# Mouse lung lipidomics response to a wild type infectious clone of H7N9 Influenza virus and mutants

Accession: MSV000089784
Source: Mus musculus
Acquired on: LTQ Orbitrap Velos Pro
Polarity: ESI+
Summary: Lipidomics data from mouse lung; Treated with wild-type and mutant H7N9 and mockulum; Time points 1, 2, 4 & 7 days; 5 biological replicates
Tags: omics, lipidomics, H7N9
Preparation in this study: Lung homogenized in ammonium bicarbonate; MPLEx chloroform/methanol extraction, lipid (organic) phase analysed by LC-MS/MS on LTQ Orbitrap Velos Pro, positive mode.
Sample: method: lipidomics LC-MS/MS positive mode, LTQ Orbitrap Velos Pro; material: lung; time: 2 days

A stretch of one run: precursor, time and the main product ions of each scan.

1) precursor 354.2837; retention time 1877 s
<mz>103.042 163.085 175.052 266.907 294.206 309.185 336.167 337.172</mz>
<intensity>100 1 75 7 1 4 11 37</intensity>

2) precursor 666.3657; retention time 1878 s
<mz>213.162 215.142 223.051 241.194 243.173 271.204 279.113 335.176 377.090 433.152 453.121 509.183 565.245 621.308</mz>
<intensity>1 3 4 1 1 7 9 9 1 6 9 42 12 100</intensity>

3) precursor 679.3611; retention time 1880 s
<mz>184.168 251.292 353.186 362.875 377.291 419.333 447.378 450.481 488.313 491.302 494.454 531.337 561.483 562.521 567.174 581.455 584.372 597.551 602.462 603.516 606.398 616.700 618.677 619.535 620.532 621.529 623.498 631.645 633.316 634.427 643.519 646.908 647.566 660.553 661.561 662.514</mz>
<intensity>20 6 6 8 6 5 6 6 9 8 20 7 15 9 7 10 7 8 7 5 6 13 13 18 12 29 7 9 11 5 14 14 5 27 100 30</intensity>

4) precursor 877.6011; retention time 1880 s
<mz>163.111 184.072 203.141 207.173 219.173 252.132 280.128 336.190 346.175 364.185 396.211 442.232 470.225 492.210 498.294 526.288 554.356 576.266 660.397 716.463 772.526</mz>
<intensity>11 2 1 3 100 1 2 61 4 26 4 3 8 1 8 1 10 1 3 1 1</intensity>

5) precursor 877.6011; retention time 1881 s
<mz>203.098 219.099 336.155 346.223 364.168 396.172 442.339 452.313 470.197 471.034 498.305 502.278 526.267 548.306 554.351 558.279 576.265 577.190 582.442 604.318 613.779 614.471 631.716 632.354 633.362 660.415 688.361 692.706 716.534 720.393 772.536 776.457 790.631 832.030 832.672 859.695</mz>
<intensity>3 29 10 4 27 38 3 2 66 2 3 2 11 2 5 32 100 3 1 3 2 11 4 41 1 10 23 1 5 6 14 5 1 1 2 1</intensity>

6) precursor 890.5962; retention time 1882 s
<mz>311.230 363.346 385.186 552.434 553.512 586.204 606.279 608.668 689.946 703.648 705.606 706.339 715.553 718.548 754.607 760.632 770.604 771.675 785.869 792.763 803.640 816.751 817.667 822.693 827.610 828.325 830.721 831.493 832.787 834.492 844.656 845.699 854.625 861.157 871.886 872.849</mz>
<intensity>4 15 5 9 11 5 28 8 5 5 100 10 7 8 9 7 10 31 9 12 57 8 9 8 7 5 10 7 10 5 11 5 6 6 11 27</intensity>

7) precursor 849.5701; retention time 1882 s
<mz>107.049 163.111 184.073 207.174 219.174 280.128 336.191 346.175 364.185 396.212 442.233 452.216 470.226 492.214 498.294 526.285 548.274 554.357 576.269 604.336 632.330 660.398 716.458 772.516</mz>
<intensity>1 20 2 3 100 3 51 5 30 5 3 1 12 2 9 2 1 7 4 3 2 7 1 1</intensity>

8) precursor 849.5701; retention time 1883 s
<mz>203.150 219.132 336.284 346.198 364.169 395.394 396.239 396.913 470.261 502.394 526.215 557.731 558.346 559.005 575.171 576.314 613.110 614.393 631.432 632.352 633.198 660.592 664.561 688.372 720.391 721.414 762.642 772.662 774.427 775.149 776.473 777.172 800.590 830.920 831.969 832.641</mz>
<intensity>2 27 4 2 13 2 42 2 48 3 10 10 90 7 2 100 3 65 6 57 3 2 2 36 30 1 2 3 1 3 70 2 1 1 15 47</intensity>

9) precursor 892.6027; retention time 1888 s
<mz>385.246 407.474 505.396 506.508 507.317 508.345 521.375 564.271 608.245 689.596 707.739 730.735 733.708 752.548 756.702 759.658 760.684 771.897 775.380 785.814 794.690 802.669 805.651 807.681 830.778 832.612 833.717 834.808 839.708 846.810 848.769 855.695 856.666 860.692 874.639 875.579</mz>
<intensity>6 7 26 16 19 16 6 8 39 7 100 5 5 6 18 7 7 5 5 5 7 6 36 10 7 16 26 12 5 5 7 5 5 8 63 10</intensity>

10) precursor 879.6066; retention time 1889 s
<mz>143.837 163.111 164.115 184.073 196.941 219.173 220.177 221.180 283.018 320.745 336.191 337.194 338.196 364.185 365.189 366.192 378.830 396.204 443.261 470.228 471.227 472.231 498.295 499.301 500.301 554.341 555.364 556.362 559.047 578.264 619.489 776.131 792.454 826.733</mz>
<intensity>3 14 4 7 2 100 66 16 20 3 45 42 13 19 15 6 3 3 3 4 7 3 4 5 4 3 5 8 3 3 3 2 20 3</intensity>

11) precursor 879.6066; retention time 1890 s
<mz>219.122 220.102 336.222 337.164 364.173 365.228 366.194 396.177 397.182 398.208 470.206 471.222 472.303 526.394 527.303 528.379 558.600 559.362 560.373 576.215 577.274 578.303 615.448 616.428 619.578 632.396 633.452 634.365 662.533 689.389 690.424 694.654 774.532 792.551 793.508 819.469</mz>
<intensity>32 34 15 8 26 21 13 34 33 18 37 65 46 8 14 11 19 40 32 33 100 95 13 16 21 12 48 40 10 13 34 8 36 35 40 8</intensity>

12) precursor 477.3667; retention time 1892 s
<mz>121.088 193.123 197.133 213.007 221.118 241.050 255.182 273.239 283.184 290.031 307.227 323.308 341.351 347.218 355.916 363.384 369.227 370.189 396.364 403.231 405.385 414.369 417.228 417.921 419.303 420.453 421.297 432.235 433.385 441.360 442.332 444.251 445.404 459.260 460.185 461.129</mz>
<intensity>4 4 5 4 3 3 8 3 4 5 3 5 8 6 3 5 4 16 6 9 3 5 11 7 16 4 3 8 5 8 4 4 4 92 100 3</intensity>

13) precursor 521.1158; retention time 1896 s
<mz>135.141 137.079 207.070 222.973 237.240 276.189 281.005 281.758 283.090 285.343 297.036 298.984 300.345 307.164 313.132 327.276 391.259 424.063 433.245 434.280 436.027 439.419 457.192 459.348 460.520 461.329 463.308 474.661 475.350 476.316 485.538 489.211 502.470 503.266 504.163 505.111</mz>
<intensity>3 4 7 48 8 5 100 4 4 3 33 36 3 4 3 4 4 3 5 3 3 4 4 5 4 13 6 3 18 18 6 11 37 85 16 12</intensity>

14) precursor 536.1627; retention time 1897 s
<mz>100.112 147.065 149.044 167.055 221.083 223.063 225.042 239.093 281.050 283.028 297.079 299.061 326.965 341.017 344.975 355.067 359.027 415.035 476.872 503.106</mz>
<intensity>2 3 49 11 11 10 3 6 71 1 2 100 4 8 15 2 16 58 2 8</intensity>

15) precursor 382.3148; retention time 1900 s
<mz>84.061 103.041 164.078 166.935 174.187 175.036 192.164 207.186 211.099 220.226 222.231 226.124 239.238 242.173 256.999 283.092 294.337 295.345 296.169 306.229 308.182 319.207 322.394 325.064 326.153 327.309 337.222 338.209 340.328 341.144 346.314 347.357 353.400 354.362 364.284 365.254</mz>
<intensity>2 100 3 3 2 44 2 3 2 2 2 2 4 2 2 4 2 2 2 2 2 3 7 5 2 2 20 3 3 2 4 5 3 2 47 13</intensity>

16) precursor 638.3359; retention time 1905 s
<mz>100.111 109.100 147.116 184.072 239.047 311.291 337.023 338.026 393.084 394.088 415.024 453.355 469.115 470.119 525.177 526.181 581.240 582.243</mz>
<intensity>1 1 2 3 2 1 5 3 10 7 1 1 2 3 12 39 17 100</intensity>

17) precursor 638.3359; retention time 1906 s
<mz>431.115 453.334 526.303 532.989 575.607 581.288 582.292 583.277 592.665 593.482 619.573 620.506 621.380</mz>
<intensity>3 3 3 1 3 17 100 5 1 4 2 3 18</intensity>

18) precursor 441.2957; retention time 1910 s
<mz>110.953 125.100 129.096 171.038 181.160 195.190 225.146 253.140 267.278 269.193 282.342 283.207 287.339 301.253 308.903 311.257 315.215 325.350 327.342 329.249 354.164 356.972 359.297 367.205 378.310 381.359 383.276 384.396 385.461 395.457 396.456 405.322 409.463 413.375 423.390 424.297</mz>
<intensity>13 12 24 10 12 9 10 10 12 89 8 91 9 38 12 11 100 10 28 11 9 9 9 24 14 50 42 17 48 27 57 19 11 9 73 53</intensity>

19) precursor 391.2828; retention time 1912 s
<mz>113.064 141.131 148.970 166.931 233.145 247.109 260.271 261.061 277.341 279.084 279.715 289.135 331.153 345.300 373.247 374.172</mz>
<intensity>35 1 99 21 2 1 3 20 1 100 5 1 1 1 7 1</intensity>

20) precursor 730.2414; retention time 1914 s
<mz>184.065 206.922 222.985 267.022 280.969 297.030 314.900 340.967 355.028 367.248 371.062 388.952 392.312 429.080 429.883 445.087 446.000 463.081 503.236 519.201 545.492 589.625 631.584 632.610 651.095 665.964 667.047 667.656 669.541 670.511 671.432 685.251 686.364 711.931 712.705 713.758</mz>
<intensity>7 9 19 3 13 16 3 8 33 2 62 2 1 100 3 83 2 4 2 7 3 6 2 5 5 2 36 2 2 5 3 3 2 5 4 3</intensity>

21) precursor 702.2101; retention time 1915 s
<mz>207.005 223.107 267.106 281.105 291.222 297.118 315.191 339.295 355.104 364.284 371.109 429.022 445.116 450.328 459.407 463.053 467.530 516.493 517.513 519.225 534.554 585.467 602.617 604.631 613.755 628.519 641.106 642.584 644.302 651.114 657.564 666.203 667.126 683.962 684.589 685.319</mz>
<intensity>8 16 4 9 4 5 10 5 29 10 34 65 100 3 4 10 4 3 8 12 4 4 4 10 7 4 7 7 6 5 4 7 70 11 32 27</intensity>

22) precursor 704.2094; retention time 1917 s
<mz>184.055 209.055 223.104 224.991 281.102 289.149 297.216 299.111 355.233 357.127 371.082 372.189 373.146 429.079 430.075 431.234 445.115 446.180 447.195 447.961 519.409 520.313 543.550 563.591 603.396 606.561 630.509 641.294 653.067 659.459 669.168 672.907 685.827 686.611 687.580 688.611</mz>
<intensity>100 7 13 13 6 7 12 13 19 16 23 18 27 14 8 34 22 27 54 6 19 6 7 33 6 6 9 14 9 13 100 9 38 62 17 6</intensity>

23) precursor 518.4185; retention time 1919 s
<mz>355.199 359.119 360.357 387.275 388.330 389.237 397.383 407.417 413.206 415.013 417.263 419.278 430.275 437.440 444.282 445.493 447.333 455.400 458.311 459.197 460.120 462.370 464.417 471.327 473.234 474.538 475.441 477.054 483.278 486.404 487.718 489.158 499.740 500.431 501.324 502.540</mz>
<intensity>6 5 4 4 8 5 7 4 6 10 5 67 3 9 6 8 3 23 11 8 10 4 3 4 100 7 5 6 5 3 5 4 4 49 26 4</intensity>

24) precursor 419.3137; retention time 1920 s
<mz>85.109 99.137 113.060 127.047 141.057 149.044 167.073 261.043 265.232 275.054 279.129 289.073 293.121 307.233 401.393</mz>
<intensity>21 3 10 63 13 5 1 14 1 100 6 17 28 3 1</intensity>

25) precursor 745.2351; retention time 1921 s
<mz>152.092 184.033 264.103 279.265 329.358 412.204 421.475 430.350 433.115 461.500 465.242 505.355 539.311 551.534 555.456 560.490 562.412 579.903 582.444 589.264 594.090 604.739 615.479 646.690 647.484 659.136 660.340 663.465 685.589 686.547 689.381 701.123 710.334 726.558 727.609 729.170</mz>
<intensity>9 56 10 12 12 11 18 14 12 16 12 12 11 12 12 18 14 9 13 10 54 35 27 29 25 14 10 11 18 21 8 19 9 17 100 8</intensity>

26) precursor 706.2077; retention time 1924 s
<mz>184.034 185.045 299.085 356.178 357.038 358.115 359.048 364.389 372.102 373.176 375.154 430.279 431.171 432.130 433.135 446.035 447.206 448.194 449.314 521.562 534.711 569.959 582.888 585.522 606.531 608.550 643.682 646.461 648.509 655.497 661.730 668.620 670.519 671.268 687.470 688.615</mz>
<intensity>100 2 2 2 3 2 2 2 2 3 6 1 4 3 4 2 5 3 5 4 2 2 2 2 2 3 2 2 2 2 1 1 3 12 4 18</intensity>

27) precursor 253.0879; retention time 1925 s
<mz>83.107 109.114 115.121 123.156 125.099 135.090 137.062 138.157 139.114 141.176 147.192 149.188 151.124 153.105 163.204 167.198 169.047 175.103 176.122 177.008 178.176 179.222 183.218 191.210 193.086 195.003 209.117 211.001 211.967 217.255 219.935 221.243 225.273 235.156 236.173</mz>
<intensity>1 1 3 7 3 2 3 1 3 5 2 3 5 4 2 3 15 2 2 5 2 12 4 3 14 79 1 80 3 25 2 2 8 100 2</intensity>

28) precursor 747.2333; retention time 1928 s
<mz>184.003 185.003 211.866 313.980 360.309 461.197 463.266 465.248 482.303 490.333 496.412 519.362 562.631 564.643 580.259 594.007 603.542 605.590 606.695 607.595 611.138 617.460 633.372 648.604 649.630 660.510 664.894 687.498 688.445 701.860 703.555 715.680 728.667 729.589 730.754 738.416</mz>
<intensity>100 3 2 2 2 2 7 3 4 5 2 2 4 7 2 3 3 2 6 4 2 2 2 2 17 4 3 7 8 2 6 3 11 26 7 3</intensity>

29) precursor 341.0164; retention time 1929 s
<mz>81.111 143.019 151.048 179.109 193.149 209.200 213.234 223.194 225.122 227.265 239.219 249.253 253.008 255.083 265.046 267.204 271.202 278.232 280.144 281.177 283.338 284.357 285.199 295.124 296.206 297.272 299.211 303.328 304.302 305.266 306.383 322.310 323.259 324.214 324.992 325.967</mz>
<intensity>2 2 2 3 4 3 2 2 2 2 2 2 4 3 2 6 2 2 3 16 2 4 7 3 2 2 9 3 4 32 4 9 100 18 25 12</intensity>

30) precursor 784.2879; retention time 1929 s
<mz>100.112 110.021 120.966 125.000 146.981 184.072 185.076 207.997 577.518 579.527 599.502</mz>
<intensity>11 1 3 2 3 100 8 19 5 1 3</intensity>

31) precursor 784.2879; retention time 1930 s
<mz>184.025 185.007 207.964 329.278 364.286 390.254 392.358 395.292 403.470 421.392 445.395 560.360 577.568 599.606 600.497 601.661 605.951 611.232 625.697 642.777 643.624 667.065 686.636 696.641 699.415 723.483 724.582 725.698 726.536 738.757 740.527 748.731 752.829 765.859 766.676 767.535</mz>
<intensity>45 9 20 4 13 5 4 4 5 25 5 3 18 100 12 4 3 5 4 5 38 9 14 5 8 6 37 29 6 4 9 11 6 24 26 9</intensity>

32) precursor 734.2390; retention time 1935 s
<mz>184.008 184.828 207.053 223.077 224.989 281.116 282.064 283.156 298.267 299.125 300.152 301.156 355.027 356.073 357.091 358.122 359.037 371.229 372.199 373.050 374.085 375.152 429.176 430.103 431.090 432.169 433.193 445.140 446.210 447.143 448.171 449.141 521.375 549.651 671.212 716.632</mz>
<intensity>100 9 2 3 2 2 2 4 1 2 2 2 3 4 6 4 2 1 4 7 4 3 3 2 17 8 14 2 6 11 8 15 1 4 12 3</intensity>

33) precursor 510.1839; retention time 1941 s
<mz>237.059 238.013 239.012 311.179 313.074 460.318 461.156 462.150 465.460 492.446</mz>
<intensity>14 7 14 1 2 5 100 2 2 2</intensity>

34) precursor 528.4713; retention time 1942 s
<mz>179.102 195.113 255.307 271.258 283.152 323.896 353.242 365.380 367.815 392.729 403.369 405.307 407.054 411.433 423.394 425.411 437.366 441.212 443.145 447.413 452.431 454.483 465.383 466.005 467.726 470.397 482.463 483.473 484.359 485.291 486.384 493.378 510.443 511.509 512.232 519.488</mz>
<intensity>8 17 8 6 8 7 28 9 6 14 9 11 17 13 10 7 20 7 18 20 9 7 73 7 9 51 10 100 20 10 12 12 72 100 9 18</intensity>

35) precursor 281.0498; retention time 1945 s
<mz>105.083 109.059 123.127 125.140 141.063 149.155 151.089 153.101 155.062 163.042 165.104 167.076 169.089 171.004 175.012 177.172 179.066 181.228 183.036 191.845 193.098 205.210 207.040 211.057 221.254 223.019 235.096 237.175 239.100 245.181 246.073 249.171 253.111 262.244 263.148 265.111</mz>
<intensity>2 2 12 2 3 2 5 2 2 2 5 3 2 3 4 3 4 2 2 3 3 3 7 4 12 4 9 4 6 20 2 2 5 7 100 2</intensity>

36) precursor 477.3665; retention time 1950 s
<mz>123.105 154.973 179.139 207.140 211.208 222.109 229.218 255.145 271.223 277.230 301.300 307.181 333.282 337.188 347.037 351.338 359.336 369.119 370.163 387.141 401.438 403.236 404.925 408.933 417.291 418.089 419.364 421.383 429.421 431.315 432.312 441.361 443.390 444.316 459.326 460.249</mz>
<intensity>4 4 5 3 5 6 4 4 4 4 4 4 5 4 4 4 4 5 16 4 6 6 3 5 20 9 12 9 8 8 35 10 4 13 100 89</intensity>

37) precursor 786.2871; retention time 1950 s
<mz>100.112 101.115 126.829 166.893 184.072 185.076 207.997 209.960 223.234 231.262 332.878 505.230 578.506 579.516 601.521 618.265 662.480 680.327</mz>
<intensity>20 2 1 1 100 3 10 1 1 1 1 2 1 1 3 1 1 1</intensity>

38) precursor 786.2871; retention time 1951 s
<mz>184.021 185.071 186.037 207.903 341.352 373.302 423.319 501.304 505.367 568.417 571.589 578.633 579.661 600.619 601.523 602.740 644.669 645.614 661.546 665.376 685.037 687.740 688.588 697.816 698.539 699.551 726.489 727.590 728.612 741.694 742.628 743.593 752.428 767.740 768.609 769.657</mz>
<intensity>43 3 4 8 3 3 3 4 7 4 3 4 7 6 100 3 2 6 5 3 3 15 9 3 7 5 8 8 5 3 6 2 3 13 29 3</intensity>

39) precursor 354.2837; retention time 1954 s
<mz>103.006 175.011 266.931 284.939 296.163 309.314 319.285 336.267 337.199 339.085</mz>
<intensity>100 72 27 2 1 3 2 13 38 1</intensity>

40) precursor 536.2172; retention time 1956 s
<mz>100.112 147.065 149.044 167.055 221.083 223.062 225.042 239.093 281.050 283.030 297.081 299.060 326.964 341.016 344.975 355.068 359.027 415.035 503.108</mz>
<intensity>2 3 57 14 11 10 4 6 74 1 2 100 5 9 24 2 15 46 1</intensity>
